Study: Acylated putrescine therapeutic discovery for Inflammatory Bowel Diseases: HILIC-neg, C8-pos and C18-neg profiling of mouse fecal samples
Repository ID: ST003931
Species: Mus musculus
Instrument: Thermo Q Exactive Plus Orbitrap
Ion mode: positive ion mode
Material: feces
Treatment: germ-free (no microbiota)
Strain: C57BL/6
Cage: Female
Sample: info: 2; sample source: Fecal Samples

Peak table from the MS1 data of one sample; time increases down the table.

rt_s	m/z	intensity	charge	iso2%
42	318.166	3.0e5	-	-
42	271.128	3.0e5	-	-
42	498.288	1.6e6	1	-
42	499.254	1.3e6	1	-
42	430.210	1.2e6	1	-
42	324.191	9.0e5	-	-
42	260.222	8.9e5	-	-
42	507.241	8.8e5	1	-
42	661.305	7.6e5	1	-
42	564.358	7.4e5	-	-
42	458.296	6.3e5	-	-
42	462.268	5.8e5	-	-
42	410.174	5.5e5	-	-
42	288.253	5.3e5	-	-
42	529.295	5.0e5	-	-
42	453.343	4.6e5	-	-
42	538.281	4.4e5	-	-
42	320.197	4.4e5	-	-
42	543.161	4.3e5	-	-
42	423.199	4.1e5	-	-
42	444.280	4.1e5	-	-
42	294.101	3.8e5	-	-
42	300.201	3.8e5	-	-
42	519.282	3.7e5	-	-
42	565.281	3.7e5	-	-
42	421.208	3.5e5	-	-
42	618.369	3.3e5	-	-
42	220.118	3.0e5	-	-
42	516.299	1.6e6	1	-
42	567.281	8.8e5	1	-
42	477.270	7.6e5	-	-
42	304.176	4.1e5	-	-
42	502.322	4.0e5	-	-
42	585.291	4.0e5	-	-
42	300.155	3.8e5	-	-
42	551.322	3.8e5	-	-
42	395.203	3.8e5	-	-
42	390.165	3.8e5	-	-
42	293.149	3.7e5	-	-
42	597.288	3.7e5	-	-
42	309.144	3.3e5	-	-
42	378.212	3.3e5	-	-
42	360.165	3.3e5	-	-
42	362.170	3.1e5	-	-
42	402.234	3.1e5	-	-
42	384.192	3.0e5	-	-
42	348.154	3.0e5	-	-
42	243.134	1.7e6	1	-
42	621.312	1.7e6	1	15
42	502.286	9.8e5	-	-
42	546.260	8.5e5	1	-
42	560.328	8.2e5	1	-
42	555.280	5.2e5	-	-
42	585.312	4.4e5	-	-
42	381.180	4.2e5	-	-
42	519.263	4.2e5	-	-
42	372.167	4.1e5	-	-
42	880.383	3.8e5	-	-
42	516.249	3.5e5	-	-
42	546.293	3.3e5	-	-
42	341.170	3.3e5	-	-
42	435.176	3.2e5	-	-
42	601.293	3.1e5	-	-
42	323.170	3.0e5	-	-
42	384.223	3.0e5	-	-
43	533.297	1.3e6	1	-
43	695.378	8.2e5	1	-
43	571.274	6.8e5	1	-
43	511.255	5.1e5	-	-
43	290.159	4.8e5	-	-
43	414.270	4.8e5	-	-
43	516.337	3.8e5	-	-
43	320.279	3.6e5	-	-
43	535.275	3.6e5	-	-
43	643.294	6.0e5	1	-
43	336.202	3.5e5	-	-
43	902.366	3.4e5	-	-
44	450.233	1.2e6	1	-
44	472.311	4.8e5	-	-
44	428.285	4.5e5	-	-
44	392.218	4.4e5	-	-
44	651.360	4.4e5	-	-
44	625.174	3.4e5	-	-
44	244.191	3.0e5	-	-
44	489.307	6.1e5	-	-
44	901.363	5.6e5	-	-
44	412.235	4.2e5	-	-
44	455.189	3.5e5	-	-
44	530.353	3.2e5	-	-
44	400.269	3.1e5	-	-
44	486.327	4.1e5	-	-
45	603.302	6.9e5	1	-
45	481.194	4.9e5	-	-
45	323.206	4.5e5	-	-
45	407.152	3.7e5	-	-
45	568.241	3.8e5	1	-
45	251.185	3.2e5	-	-
45	689.210	1.6e6	1	-
45	398.274	5.3e5	-	-
45	437.126	4.0e5	-	-
45	447.158	3.8e5	-	-
45	423.147	3.4e5	-	-
45	261.095	3.3e5	-	-
46	311.121	1.3e6	-	-
46	250.079	3.5e5	-	-
46	455.116	3.4e5	-	-
46	245.099	1.6e6	1	-
46	460.220	1.1e6	1	-
46	265.079	3.3e5	-	-
46	347.094	1.0e6	-	-
46	327.116	7.3e5	-	-
46	305.084	6.1e5	-	-
133	252.045	3.3e5	-	-
149	278.232	5.3e5	-	-
153	476.194	5.8e5	1	7
155	468.249	1.1e6	1	-
156	490.231	7.6e5	1	-
158	238.067	4.0e5	-	-
160	449.153	9.0e5	-	-
160	481.194	6.8e5	1	4
160	340.186	3.9e5	1	-
164	237.074	9.6e5	-	-
169	430.210	6.3e5	1	-
175	437.170	3.9e5	1	-
177	689.267	4.3e5	1	-
178	410.174	3.5e5	1	-
178	502.285	4.2e5	1	-
179	306.263	4.7e5	1	-
180	533.297	4.2e5	1	-
180	403.162	1.8e6	1	5
180	639.323	1.3e6	1	-
180	381.180	8.0e5	1	4
181	469.244	5.7e5	1	-
181	843.357	7.6e5	1	14
183	479.157	8.5e5	1	-
183	881.396	3.0e5	1	22
184	598.335	4.0e5	1	-
184	549.291	1.1e6	1	6
185	584.307	3.3e5	1	11
185	468.244	1.1e6	-	-
186	473.199	4.6e5	1	-
187	871.352	4.7e5	1	-
187	511.255	1.1e6	1	-
187	901.363	1.2e6	1	-
187	568.313	4.2e5	1	-
187	879.381	3.1e5	1	-
187	505.279	1.7e6	1	-
187	488.252	1.2e6	1	3
187	477.199	4.5e5	1	-
187	671.257	3.7e5	1	-
188	455.217	5.8e5	1	-
189	621.313	9.6e5	1	9
190	414.270	5.2e5	1	-
190	339.141	3.1e5	-	-
190	334.186	7.0e5	1	-
190	477.270	5.0e5	1	-
191	606.257	8.4e5	1	8
192	636.268	1.8e6	1	10
192	546.260	1.6e6	1	8
192	614.286	5.6e5	1	11
192	227.125	3.5e5	1	-
192	598.252	5.2e5	1	-
192	377.280	4.9e5	1	-
192	666.279	3.2e5	1	15
193	320.279	3.4e5	1	-
193	458.296	5.6e5	1	-
193	567.281	1.1e6	1	-
193	897.341	3.8e5	1	23
194	323.206	1.2e6	1	-
194	560.328	1.0e6	1	7
194	392.218	9.4e5	1	-
194	340.233	5.4e5	1	-
194	380.218	3.3e5	1	-
194	505.265	6.3e5	1	-
195	398.238	4.2e5	1	-
195	637.215	4.0e5	1	-
195	502.322	4.0e5	-	-
196	611.267	1.7e6	1	-
196	531.310	4.1e5	1	-
196	277.128	4.1e5	1	-
196	519.281	3.9e5	1	-
197	327.141	3.5e5	1	-
197	238.141	3.4e5	-	-
197	532.294	7.2e5	1	-
197	442.265	3.9e5	1	-
197	426.202	5.1e5	1	-
197	384.259	3.9e5	1	-
198	455.189	4.8e5	1	-
198	490.337	3.5e5	1	-
199	254.172	6.8e5	-	-
199	252.157	6.1e5	1	-
200	546.294	5.0e5	1	-
200	261.110	3.2e5	1	-
200	428.285	1.1e6	1	5
200	549.137	4.3e5	-	-
201	538.231	4.4e5	1	-
201	476.358	4.5e5	1	-
201	516.249	3.8e5	1	-
201	684.343	8.2e5	1	-
202	651.359	1.2e6	1	9
